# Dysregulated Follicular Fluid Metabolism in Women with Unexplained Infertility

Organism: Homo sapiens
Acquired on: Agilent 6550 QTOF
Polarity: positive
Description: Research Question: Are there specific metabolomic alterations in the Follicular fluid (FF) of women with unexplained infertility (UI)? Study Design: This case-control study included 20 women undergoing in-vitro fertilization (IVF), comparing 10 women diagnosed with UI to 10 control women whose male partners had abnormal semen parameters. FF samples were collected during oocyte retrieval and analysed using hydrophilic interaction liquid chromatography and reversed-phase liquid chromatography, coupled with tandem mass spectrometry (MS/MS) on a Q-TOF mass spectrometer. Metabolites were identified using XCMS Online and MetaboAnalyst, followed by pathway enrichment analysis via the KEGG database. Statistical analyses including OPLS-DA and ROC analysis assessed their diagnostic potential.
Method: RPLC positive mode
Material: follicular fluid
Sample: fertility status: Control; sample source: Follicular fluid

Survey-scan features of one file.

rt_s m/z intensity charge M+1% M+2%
610 978.6795 1.3e4 - - -
610 401.3360 1.3e4 - - -
610 876.0252 1.3e4 - - -
610 367.2214 1.2e4 - - -
610 387.3199 1.0e4 - - -
610 631.4378 9.8e3 - - -
610 592.3891 9.3e3 - - -
610 694.4979 8.7e3 - - -
613 742.5572 3.5e4 1 41 -
613 545.4098 2.8e4 - - -
613 787.5078 2.7e4 - - -
613 398.4299 2.7e4 - - -
613 801.9890 2.6e4 2 92 -
613 589.4369 2.5e4 - - -
613 895.5665 2.5e4 2 90 -
613 738.5235 2.3e4 - - -
613 698.5316 2.2e4 - - -
613 547.4271 2.2e4 1 38 -
613 633.4583 2.0e4 1 49 -
613 368.2287 1.7e4 - - -
613 487.4085 1.7e4 - - -
613 419.3101 1.6e4 - - -
613 813.0098 1.6e4 - - -
613 529.4177 1.6e4 - - -
613 540.3692 1.4e4 - - -
613 363.1668 1.3e4 - - -
613 766.5532 1.3e4 - - -
613 372.2381 1.2e4 - - -
613 672.9370 1.2e4 - - -
613 578.4106 1.2e4 - - -
613 383.3258 1.1e4 - - -
613 421.3608 1.1e4 - - -
613 464.3699 1.1e4 - - -
613 569.4095 1.1e4 - - -
613 683.9266 1.1e4 - - -
613 419.2286 1.0e4 - - -
613 447.3754 9.3e3 - - -
613 309.2742 9.3e3 - - -
613 587.4183 8.1e3 - - -
616 638.5263 3.6e4 1 39 -
616 912.6128 2.7e4 1 55 -
616 844.5426 2.5e4 - - -
616 956.6387 2.4e4 1 51 -
616 917.5721 2.3e4 2 62 -
616 810.5802 2.3e4 1 44 -
616 403.3510 2.3e4 - - -
616 824.0018 2.3e4 2 97 -
616 549.4440 2.2e4 - - -
616 277.2119 2.1e4 - - -
616 846.0146 2.0e4 2 93 -
616 435.3731 1.9e4 - - -
616 475.2913 1.9e4 - - -
616 727.9524 1.8e4 2 80 -
616 417.3661 1.7e4 - - -
616 694.9516 1.7e4 - - -
616 613.4350 1.5e4 - - -
616 295.2223 1.4e4 - - -
616 705.9392 1.4e4 2 82 -
616 571.4249 1.3e4 - - -
616 610.4906 1.3e4 - - -
616 961.5968 1.3e4 - - -
616 835.0226 1.3e4 - - -
616 463.3705 1.3e4 - - -
616 584.3921 1.1e4 - - -
616 939.5945 1.1e4 - - -
616 570.3535 1.0e4 - - -
616 656.5357 9.8e3 - - -
616 582.4661 9.3e3 - - -
616 115.0523 8.8e3 - - -
616 629.4259 8.6e3 - - -
619 919.5853 3.7e4 1 49 -
619 311.2902 3.7e4 - - -
619 898.6338 3.2e4 1 49 -
619 854.6071 3.0e4 1 46 -
619 568.4827 3.0e4 1 39 -
619 888.0641 2.9e4 2 53 -
619 918.6595 2.6e4 1 56 -
619 297.2375 2.3e4 - - -
619 749.9655 2.0e4 2 77 -
619 514.4394 1.7e4 - - -
619 355.0648 1.7e4 - - -
619 645.4878 1.6e4 - - -
619 868.0277 1.5e4 2 103 -
619 626.5268 1.2e4 - - -
619 584.1604 1.2e4 - - -
619 261.2173 1.2e4 - - -
619 109.0995 1.2e4 - - -
619 651.4349 1.1e4 - - -
619 672.4406 8.1e3 - - -
622 597.5031 3.4e4 - - -
622 942.6593 2.9e4 1 50 -
622 299.2538 2.6e4 - - -
622 738.9781 2.6e4 - - -
622 963.6107 2.5e4 1 52 -
622 612.5110 2.4e4 1 47 -
622 471.4254 2.4e4 - - -
622 695.4633 2.3e4 2 62 -
622 909.5753 2.3e4 2 85 -
622 771.9786 2.1e4 2 81 -
622 253.2487 2.1e4 - - -
622 793.9917 2.1e4 2 86 -
622 673.4492 1.7e4 2 59 -
622 366.3677 1.7e4 - - -
622 635.4594 1.7e4 - - -
622 962.6844 1.6e4 - - -
622 716.4685 1.5e4 2 140 -
622 119.0836 1.4e4 - - -
622 595.4268 1.3e4 - - -
622 598.1758 1.3e4 - - -
622 890.0409 1.1e4 2 91 -
622 327.2485 1.0e4 - - -
622 815.0304 8.9e3 2 160 -
622 461.3555 8.6e3 - - -
625 453.3994 3.7e4 - - -
625 717.4755 3.3e4 2 65 -
625 551.3216 2.7e4 - - -
625 245.2227 2.6e4 - - -
625 986.6848 2.2e4 1 52 -
625 816.0044 1.9e4 2 94 -
625 738.4855 1.8e4 - - -
625 555.4329 1.6e4 - - -
625 838.0171 1.6e4 2 96 -
625 539.4308 1.6e4 - - -
625 567.4611 1.5e4 - - -
625 628.5410 1.5e4 - - -
625 584.2537 1.3e4 - - -
625 932.0894 1.3e4 - - -
625 317.2625 1.3e4 - - -
625 105.0683 1.2e4 - - -
625 694.4570 1.1e4 - - -
625 953.6002 9.6e3 - - -
628 879.5660 3.4e4 2 81 -
628 551.4599 2.7e4 1 39 -
628 760.4953 2.1e4 2 124 -
628 782.5080 2.0e4 2 131 -
628 515.4399 1.8e4 - - -
628 538.4169 1.8e4 - - -
628 859.5644 1.6e4 - - -
628 385.3403 1.5e4 - - -
628 251.1966 1.5e4 - - -
628 903.5902 1.5e4 - - -
628 860.0304 1.4e4 - - -
628 644.1630 1.4e4 - - -
628 419.3810 1.3e4 - - -
628 882.0432 1.0e4 2 98 -
628 489.4226 1.0e4 - - -
628 497.4272 1.0e4 - - -
628 856.6208 9.5e3 - - -
631 542.4687 3.4e4 - - -
631 460.2630 2.8e4 1 30 -
631 901.5762 2.8e4 2 72 -
631 614.5263 2.7e4 1 46 -
631 541.4537 2.3e4 - - -
631 804.5219 2.2e4 2 110 -
631 415.2058 2.0e4 - - -
631 826.5401 1.7e4 2 124 -
631 658.1781 1.7e4 - - -
631 923.5917 1.7e4 2 81 -
631 945.6008 1.6e4 2 64 -
631 545.4812 1.5e4 - - -
631 672.1939 1.4e4 - - -
631 940.6435 1.4e4 - - -
631 896.6163 1.3e4 - - -
631 708.9683 1.3e4 - - -
631 984.6689 1.2e4 - - -
631 947.6159 1.1e4 - - -
631 525.4565 1.1e4 - - -
631 900.6433 9.0e3 - - -
631 785.0057 9.0e3 - - -
631 829.0335 8.8e3 - - -
634 871.5681 3.4e4 2 80 -
634 601.4716 3.2e4 - - -
634 543.4707 3.2e4 - - -
634 590.4485 2.7e4 - - -
634 862.6087 2.5e4 - - -
634 884.5871 2.4e4 - - -
634 752.9956 2.2e4 2 120 -
634 517.4539 2.2e4 - - -
634 616.5408 2.0e4 - - -
634 489.4586 1.6e4 - - -
634 730.4832 1.6e4 2 107 -
634 670.4653 1.6e4 - - -
634 848.5480 1.5e4 2 125 -
634 882.6354 1.5e4 - - -
634 544.4645 1.5e4 - - -
634 553.4750 1.4e4 - - -
634 355.2789 1.3e4 - - -
634 274.2699 1.3e4 - - -
634 686.4595 1.2e4 2 78 -
634 792.5673 1.0e4 - - -
634 581.4998 9.7e3 - - -
634 989.6250 8.2e3 - - -
634 165.0882 7.9e3 - - -
637 885.5837 3.1e4 - - -
637 880.6234 2.8e4 1 50 -
637 752.5774 2.6e4 1 45 -
637 893.5782 2.6e4 2 74 -
637 797.0225 2.5e4 2 133 -
637 553.3859 2.3e4 1 50 -
637 570.5004 2.0e4 - - -
